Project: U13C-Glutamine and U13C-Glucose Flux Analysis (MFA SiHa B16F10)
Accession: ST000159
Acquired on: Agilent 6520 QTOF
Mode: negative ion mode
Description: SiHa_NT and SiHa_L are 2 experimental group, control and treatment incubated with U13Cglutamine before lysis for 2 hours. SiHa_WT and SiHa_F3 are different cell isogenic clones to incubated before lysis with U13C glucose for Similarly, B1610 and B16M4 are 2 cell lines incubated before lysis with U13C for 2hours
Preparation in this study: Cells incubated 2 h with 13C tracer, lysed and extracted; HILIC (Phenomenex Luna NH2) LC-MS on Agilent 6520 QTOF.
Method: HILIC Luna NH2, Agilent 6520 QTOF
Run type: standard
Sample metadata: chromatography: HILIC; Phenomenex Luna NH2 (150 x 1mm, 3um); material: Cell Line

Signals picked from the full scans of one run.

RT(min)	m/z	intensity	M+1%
29.34	289.057	1.3e3	-
29.34	286.914	1.2e3	-
29.34	214.189	1.2e3	-
29.36	257.212	2.0e3	-
29.36	323.189	1.9e3	-
29.36	313.902	1.6e3	-
29.37	534.809	1.8e3	-
29.37	296.888	1.5e3	-
29.37	314.904	1.1e3	-
29.37	557.229	1.1e3	-
29.39	257.072	2.4e3	-
29.39	401.168	2.4e3	-
29.39	630.747	1.8e3	-
29.39	285.047	1.6e3	-
29.39	283.973	1.3e3	-
29.39	1015.997	1.2e3	-
29.39	493.309	1.1e3	-
29.41	325.195	1.9e3	-
29.41	441.802	1.7e3	-
29.41	483.295	1.5e3	-
29.41	473.167	1.5e3	36
29.41	373.050	1.2e3	-
29.41	445.188	1.2e3	-
29.41	423.794	1.1e3	-
29.42	374.864	1.6e3	-
29.42	207.068	1.5e3	-
29.42	185.153	1.4e3	-
29.42	487.283	1.2e3	-
29.42	411.232	1.1e3	-
29.44	571.244	2.9e3	-
29.44	377.269	2.5e3	-
29.44	497.311	2.3e3	-
29.44	415.182	2.2e3	42
29.44	1040.037	1.9e3	45
29.44	467.290	1.8e3	-
29.44	958.975	1.6e3	-
29.44	314.985	1.5e3	-
29.44	270.215	1.3e3	-
29.46	394.906	1.8e3	-
29.47	329.229	1.2e3	-
29.49	337.206	1.6e3	-
29.49	441.803	1.6e3	-
29.49	325.021	1.3e3	-
29.49	405.980	1.2e3	-
29.51	312.000	1.2e3	-
29.51	588.266	1.2e3	-
29.52	481.292	2.2e3	-
29.52	346.019	1.5e3	-
29.52	299.204	1.4e3	-
29.52	427.192	1.2e3	-
29.52	442.162	1.2e3	-
29.54	267.141	1.5e3	-
29.54	583.325	1.3e3	-
29.56	271.088	2.4e3	-
29.56	442.172	1.5e3	-
29.56	534.812	1.5e3	-
29.56	285.207	1.2e3	-
29.57	623.209	2.9e3	-
29.57	243.198	2.2e3	-
29.57	483.181	1.3e3	-
29.57	334.849	1.1e3	-
29.57	525.295	1.1e3	-
29.59	345.098	2.2e3	-
29.59	335.908	1.4e3	-
29.59	375.293	1.3e3	-
29.59	314.241	1.3e3	-
29.59	457.313	1.2e3	-
29.59	501.775	1.1e3	-
29.61	355.858	2.1e3	-
29.61	268.201	1.7e3	-
29.61	257.216	1.6e3	-
29.61	297.154	1.2e3	-
29.62	403.238	2.8e3	33
29.64	173.958	2.7e3	-
29.64	705.995	1.6e3	-
29.64	553.773	1.1e3	-
29.64	483.289	1.1e3	-
29.66	495.325	1.7e3	-
29.66	332.001	1.5e3	-
29.66	256.873	1.1e3	-
29.69	547.211	1.6e3	-
29.69	444.189	1.5e3	-
29.69	394.906	1.4e3	-
29.69	405.982	1.3e3	-
29.69	525.299	1.3e3	-
29.69	353.026	1.2e3	-
29.71	193.055	2.4e3	-
29.71	301.232	1.4e3	-
29.71	284.265	1.3e3	-
29.71	743.141	1.3e3	-
29.71	349.028	1.2e3	-
29.71	606.186	1.1e3	-
29.72	806.992	1.8e3	-
29.74	407.281	2.2e3	-
29.74	493.316	1.8e3	-
29.74	387.151	1.5e3	-
29.74	503.180	1.1e3	-
29.74	631.240	1.1e3	-
29.76	155.948	1.2e3	-
29.77	377.263	2.7e3	28
29.77	683.173	2.1e3	-
29.77	402.269	1.9e3	-
29.77	489.172	1.8e3	-
29.79	270.218	1.8e3	-
29.79	346.019	1.4e3	-
29.79	519.139	1.2e3	-
29.79	311.997	1.1e3	-
29.81	485.258	2.0e3	-
29.81	297.153	1.2e3	-
29.82	481.307	2.7e3	-
29.82	479.271	2.6e3	-
29.82	295.156	1.9e3	-
29.84	551.766	3.0e3	-
29.84	257.072	2.4e3	-
29.84	381.835	1.9e3	-
29.84	284.265	1.3e3	-
29.86	328.222	1.1e3	-
29.89	623.205	2.7e3	-
29.89	275.880	2.4e3	-
29.89	493.310	1.5e3	-
29.89	394.904	1.5e3	-
29.89	498.307	1.1e3	-
29.91	503.190	1.5e3	-
29.91	480.272	1.5e3	-
29.94	257.069	2.4e3	-
29.94	415.823	1.4e3	-
29.94	330.234	1.1e3	-
29.96	546.231	2.0e3	-
29.96	299.204	1.3e3	-
29.96	325.025	1.2e3	-
29.97	332.252	2.6e3	-
29.97	309.201	2.3e3	26
29.97	325.193	2.0e3	-
29.97	683.178	1.6e3	-
29.97	373.134	1.4e3	-
29.99	157.123	2.5e3	-
29.99	193.052	1.8e3	-
29.99	346.016	1.6e3	-
29.99	513.300	1.3e3	-
29.99	332.997	1.1e3	-
30.01	301.233	1.4e3	-
30.02	629.747	1.9e3	-
30.02	624.208	1.5e3	-
30.02	444.202	1.3e3	-
30.02	475.185	1.1e3	-
30.04	683.169	2.0e3	-
30.04	314.986	1.4e3	-
30.04	572.243	1.2e3	-
30.04	588.265	1.2e3	-
30.04	389.981	1.2e3	-
30.04	632.203	1.1e3	-
30.04	483.180	1.1e3	-
30.06	525.298	1.1e3	-
30.07	481.304	2.0e3	-
30.07	313.899	1.2e3	66
30.09	330.015	1.3e3	-
30.09	459.214	1.1e3	-
30.11	552.772	2.8e3	-
30.11	365.231	1.4e3	-
30.12	196.905	2.7e3	-
30.12	295.160	1.8e3	-
30.14	299.206	1.3e3	-
30.16	394.906	1.8e3	-
30.16	247.042	1.5e3	-
30.16	585.335	1.4e3	-
30.17	242.103	1.5e3	-
30.17	297.154	1.4e3	-
30.17	403.235	1.2e3	-
30.19	214.915	3.0e3	-
30.19	257.213	1.7e3	-
30.19	630.749	1.5e3	-
30.19	534.809	1.3e3	-
30.21	472.299	1.5e3	-
30.21	487.195	1.2e3	-
30.21	501.774	1.2e3	-
30.21	365.236	1.2e3	-
30.21	371.041	1.1e3	-
30.21	332.005	1.1e3	-
30.22	481.298	1.8e3	-
30.22	325.021	1.4e3	-
30.22	547.215	1.3e3	-
30.24	552.767	2.3e3	-
30.24	480.277	1.2e3	-
30.26	322.868	1.1e3	-
30.27	585.344	1.4e3	-
30.29	389.986	1.2e3	-
30.31	458.236	2.3e3	-
30.31	501.770	1.1e3	-
30.32	511.287	1.5e3	-
30.32	487.281	1.4e3	-
30.34	467.298	1.8e3	-
30.34	585.336	1.5e3	-
30.34	483.293	1.3e3	-
30.36	683.174	2.0e3	-
30.36	605.198	1.4e3	-
30.36	469.216	1.1e3	-
30.36	498.313	1.1e3	-
30.37	479.273	1.4e3	-
30.37	143.107	1.2e3	-
30.39	276.879	2.3e3	-
